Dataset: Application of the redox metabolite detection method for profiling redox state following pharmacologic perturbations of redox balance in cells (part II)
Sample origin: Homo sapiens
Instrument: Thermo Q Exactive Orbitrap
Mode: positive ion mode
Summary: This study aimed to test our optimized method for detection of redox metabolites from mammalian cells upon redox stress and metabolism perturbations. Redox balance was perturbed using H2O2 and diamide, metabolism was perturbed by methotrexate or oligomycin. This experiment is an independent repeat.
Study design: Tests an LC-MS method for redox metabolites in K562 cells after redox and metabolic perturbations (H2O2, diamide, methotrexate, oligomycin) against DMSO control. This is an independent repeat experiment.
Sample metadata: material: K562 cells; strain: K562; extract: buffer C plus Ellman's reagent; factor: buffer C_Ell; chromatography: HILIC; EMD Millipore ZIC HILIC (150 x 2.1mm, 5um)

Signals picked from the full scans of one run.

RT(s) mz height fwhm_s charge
219 662.020 5.4e5 26 1
219 599.056 4.3e5 21 -
219 310.129 3.5e5 32 -
219 171.138 2.2e5 71 -
219 97.652 1.6e5 15 -
219 83.060 1.5e5 34 -
219 184.073 1.3e5 23 -
219 576.409 1.2e5 36 -
219 610.182 9.5e4 13 -
221 151.061 9.0e5 15 -
221 467.909 6.1e5 23 -
221 118.122 4.2e5 17 -
221 312.129 3.4e5 17 -
221 125.090 3.1e5 57 -
221 901.860 2.7e5 21 -
221 450.971 2.6e5 11 -
221 122.096 2.5e5 64 -
221 191.164 1.7e5 54 -
221 115.123 1.5e5 15 -
221 162.076 1.1e5 23 -
221 780.550 9.5e4 13 -
221 181.016 6.4e4 11 -
223 150.112 6.5e5 17 -
223 449.980 3.7e5 26 -
223 894.849 2.4e5 19 -
223 477.999 2.3e5 19 -
223 228.232 1.8e5 71 -
223 357.087 1.4e5 13 -
223 482.404 1.2e5 9 -
223 97.651 1.2e5 21 -
223 136.062 7.4e4 13 -
225 532.014 7.0e5 26 -
225 502.039 5.3e5 21 1
225 199.027 4.5e5 17 -
225 428.950 3.5e5 26 -
225 226.180 2.8e5 77 -
225 868.884 2.7e5 9 -
225 313.175 1.9e5 30 -
225 201.024 1.8e5 15 -
225 151.096 1.6e5 40 -
225 176.070 1.5e5 19 -
225 460.268 1.2e5 13 -
225 116.070 1.0e5 21 -
225 277.143 1.0e5 11 -
225 335.266 8.6e4 11 -
225 193.133 8.2e4 11 -
227 449.967 8.6e5 30 -
227 468.902 6.0e5 26 -
227 190.107 4.9e5 70 -
227 131.034 3.0e5 11 -
227 111.493 2.6e5 30 -
227 335.078 2.0e5 8 -
227 143.081 2.0e5 13 -
227 690.214 1.3e5 36 -
227 704.521 1.2e5 13 -
227 136.021 1.1e5 19 -
227 333.334 1.0e5 11 -
227 87.399 9.5e4 21 -
229 688.216 1.1e6 77 -
229 620.435 1.6e5 26 -
229 630.047 1.5e5 11 -
229 241.154 1.2e5 56 -
229 330.008 1.2e5 19 -
229 488.357 1.2e5 17 -
229 383.216 9.5e4 15 -
232 335.084 6.7e5 36 -
232 338.104 6.7e5 34 -
232 172.115 3.9e5 90 -
232 841.947 3.7e5 8 -
232 445.926 2.5e5 11 -
232 669.203 1.8e5 32 -
232 576.409 1.5e5 23 -
232 74.060 1.4e5 17 -
232 334.941 1.0e5 11 -
232 76.356 9.3e4 11 -
232 809.585 8.8e4 8 -
234 446.003 7.5e5 21 -
234 158.081 1.6e5 19 -
234 119.085 1.5e5 81 -
234 285.133 1.5e5 36 -
234 421.334 1.3e5 8 -
234 215.139 1.1e5 11 -
234 179.106 9.1e4 19 -
234 172.152 7.1e4 17 -
236 197.128 5.9e5 17 -
236 335.126 4.5e5 19 -
236 157.170 3.1e5 58 -
236 227.102 3.0e5 28 -
236 279.158 1.8e5 85 -
236 91.054 1.5e5 15 -
236 199.169 1.2e5 17 -
236 462.144 1.1e5 13 -
236 300.201 1.0e5 25 -
236 86.060 9.3e4 13 -
238 104.070 3.3e5 77 -
238 421.959 2.2e5 28 -
238 440.267 2.1e5 58 -
238 818.928 1.5e5 23 -
238 232.118 1.5e5 8 -
238 388.252 8.3e4 8 -
